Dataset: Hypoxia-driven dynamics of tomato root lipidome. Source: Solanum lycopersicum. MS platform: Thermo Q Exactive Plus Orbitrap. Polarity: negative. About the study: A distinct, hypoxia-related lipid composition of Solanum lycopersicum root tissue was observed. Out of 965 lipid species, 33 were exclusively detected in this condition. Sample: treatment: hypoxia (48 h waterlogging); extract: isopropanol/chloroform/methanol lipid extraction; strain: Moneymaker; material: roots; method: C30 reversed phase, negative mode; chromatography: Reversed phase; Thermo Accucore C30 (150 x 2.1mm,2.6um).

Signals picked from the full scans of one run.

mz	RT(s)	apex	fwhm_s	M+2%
457.2234	70	1.6e5	8	-
357.2281	70	1.6e5	6	-
215.1646	70	1.6e5	8	-
249.1492	70	1.5e5	8	-
313.2382	70	1.4e5	6	-
355.2126	70	1.1e5	13	-
341.1605	70	1.0e5	11	-
285.2069	70	8.8e4	10	-
211.1333	70	8.7e4	10	-
225.1491	70	7.2e4	10	-
439.0642	70	6.8e4	8	-
122.8968	72	3.8e5	8	-
255.1601	72	2.3e5	14	-
288.0307	72	1.1e5	10	-
150.8883	72	1.1e5	10	-
428.0696	72	1.1e5	11	-
261.8354	72	9.6e4	10	-
198.8557	72	8.9e4	14	-
479.2287	72	7.4e4	6	-
217.0808	72	6.3e4	6	-
169.8624	73	5.0e5	6	-
301.1655	73	4.4e5	6	-
319.8169	73	3.4e5	6	-
201.8012	73	3.3e5	6	-
321.8139	73	3.2e5	6	-
171.8595	73	3.0e5	10	-
369.1530	73	2.6e5	5	-
207.8360	73	2.5e5	6	-
205.8389	73	2.2e5	6	-
216.8531	73	1.9e5	16	-
167.8358	73	1.9e5	5	-
239.0666	73	1.7e5	8	-
169.8328	73	1.7e5	6	-
160.8407	73	1.7e5	5	-
154.8676	73	1.4e5	5	-
530.0887	73	1.2e5	6	-
212.8487	73	1.2e5	8	-
157.8615	73	1.2e5	6	-
237.1493	73	1.2e5	11	-
278.0252	73	1.1e5	13	-
291.1369	73	9.4e4	5	-
172.8290	73	7.9e4	6	-
118.8983	73	7.6e4	10	-
156.8646	73	7.4e4	8	-
217.8533	73	7.1e4	6	-
554.1695	75	5.4e5	10	6
179.8913	75	3.6e5	10	-
293.8696	75	3.3e5	11	33
163.8963	75	2.4e5	14	-
234.8194	75	1.7e5	10	-
163.8392	75	1.6e5	6	-
334.1658	75	1.4e5	8	-
170.8322	75	1.4e5	6	-
132.8666	75	1.3e5	6	-
181.8884	75	1.3e5	10	-
165.8362	75	1.2e5	6	-
255.8221	75	1.1e5	6	-
257.8188	75	1.1e5	6	-
168.8352	75	1.1e5	8	-
165.8933	75	6.4e4	13	-
277.8745	76	1.4e5	14	-
309.1743	78	2.5e5	6	-
312.1721	78	1.1e5	14	-
100.9244	81	3.9e5	30	-
146.9222	81	1.6e5	19	-
117.9237	81	1.1e5	27	-
144.9162	81	8.9e4	14	-
115.9146	81	7.9e4	9	-
115.9231	81	7.4e4	17	-
302.0462	83	5.2e5	18	-
173.9252	83	3.9e5	14	-
131.9143	83	3.7e5	29	-
394.0791	83	2.7e5	15	-
350.0462	83	2.3e5	17	-
421.2265	83	1.3e5	14	-
415.3177	83	6.2e4	8	-
265.1329	84	7.3e4	8	-
265.1626	84	6.7e4	9	-
418.8759	84	6.2e4	14	-
258.0567	86	7.9e4	17	-
286.0513	86	7.4e4	11	-
305.0485	87	1.1e5	18	-
144.9796	89	7.1e4	13	-
257.0485	90	4.7e5	18	-
131.9143	91	5.2e5	11	-
100.9244	91	5.1e5	7	-
114.9326	91	4.4e5	20	-
251.1650	91	3.2e5	6	-
225.8968	91	2.6e5	6	-
231.9312	91	2.3e5	11	-
146.9375	91	1.9e5	7	-
249.9780	91	1.6e5	7	-
134.9204	91	1.6e5	11	-
293.2119	91	1.1e5	13	-
206.9720	91	9.3e4	26	-
207.9306	91	6.3e4	10	-
271.0643	93	2.4e5	18	-
147.9200	93	1.7e5	253	-
397.2262	93	1.2e5	9	-
442.1977	93	7.2e4	8	-
119.9229	96	9.0e4	85	-
688.3736	96	6.7e4	5	-
277.1443	96	6.5e4	22	-
325.1841	97	5.6e5	22	5
101.9226	97	1.4e5	247	-
295.2276	97	1.2e5	11	-
393.1043	97	8.3e4	7	-
148.9378	97	7.6e4	31	-
249.1493	97	6.7e4	20	-
309.1741	98	2.4e5	17	-
562.3147	98	2.0e5	33	-
132.9145	98	5.9e4	42	-
233.1542	101	5.0e5	20	-
114.9326	101	4.9e5	8	-
145.9254	101	2.3e5	124	-
115.9593	101	1.3e5	44	-
144.9161	101	1.3e5	29	-
115.9149	101	1.2e5	19	-
115.9230	101	1.1e5	40	-
144.9269	101	1.1e5	31	-
180.9725	101	8.5e4	94	-
112.9800	101	8.4e4	30	-
116.9309	101	6.1e4	29	-
116.9235	101	6.0e4	13	-
474.2622	101	2.6e5	18	-
316.0617	101	2.4e5	19	-
226.9779	101	1.2e5	49	-
115.8783	101	1.2e5	30	-
128.9272	101	7.4e4	38	-
117.9237	103	1.6e5	35	-
144.8650	103	1.1e5	42	-
112.9457	103	7.8e4	17	-
291.2000	104	4.5e5	23	-
160.9172	104	4.0e5	23	-
102.9304	104	1.4e5	64	-
312.1720	104	1.4e5	16	-
215.8453	104	1.2e5	38	-
148.9378	104	8.8e4	84	-
234.1576	104	8.7e4	19	-
158.9810	104	6.9e4	16	-
113.0238	104	6.8e4	15	-
158.9107	104	5.9e4	17	-
131.9143	104	5.0e5	7	-
114.9326	104	4.7e5	7	-
351.0904	104	2.1e5	22	-
134.9205	104	1.9e5	38	-
160.9343	104	1.7e5	39	-
297.1706	104	8.7e4	21	-
380.0930	105	7.4e4	21	-
291.1602	107	9.7e4	23	-
158.9676	107	7.2e4	21	-
100.9244	110	4.4e5	4	-
221.1541	110	3.4e5	19	-
130.9276	110	3.3e5	44	-
421.2265	110	1.3e5	17	-
116.9313	110	7.4e4	75	-
146.9206	111	4.6e5	114	-
131.9143	111	4.4e5	24	-
353.2003	111	1.4e5	14	-
274.8956	111	7.2e4	33	-
112.9804	111	7.6e4	22	-
330.0775	111	7.3e4	6	-
193.9307	111	6.6e4	9	-
134.8936	112	3.8e5	3	-
101.9399	113	3.5e5	74	-
187.9258	114	1.2e5	222	-
112.9882	115	6.3e4	59	-
130.9276	116	2.2e5	5	-
191.9187	116	9.3e4	117	-
383.1863	117	3.1e5	30	-
190.9203	117	2.9e5	220	-
417.8756	118	2.5e5	166	-
115.9152	118	1.0e5	29	-
182.9876	118	9.3e4	126	-
666.0596	118	8.8e4	14	-
151.9877	118	7.5e4	77	-
112.9802	118	7.0e4	13	-
127.0387	118	5.9e4	32	-
305.8961	118	6.4e4	163	-
133.9222	120	5.5e5	9	-
305.2155	120	2.4e5	18	-
418.8759	120	9.3e4	67	-
193.9307	120	7.1e4	31	-
144.9164	121	1.1e5	17	-
526.3147	124	1.0e5	27	-
566.3364	124	6.7e4	19	-
228.8532	124	5.9e4	50	-
133.9222	126	5.5e5	12	-
130.9276	126	2.4e5	11	-
144.9782	126	1.3e5	44	-
115.9234	126	9.8e4	53	-
197.8557	126	7.8e4	166	-
100.9244	127	4.5e5	18	-
250.1446	127	1.7e5	23	-
213.9180	127	1.5e5	135	-
116.9236	127	6.8e4	14	-
148.9176	128	1.5e5	91	-
438.2624	128	9.0e4	19	-
115.9151	128	8.7e4	10	-
571.2885	134	9.9e4	20	-
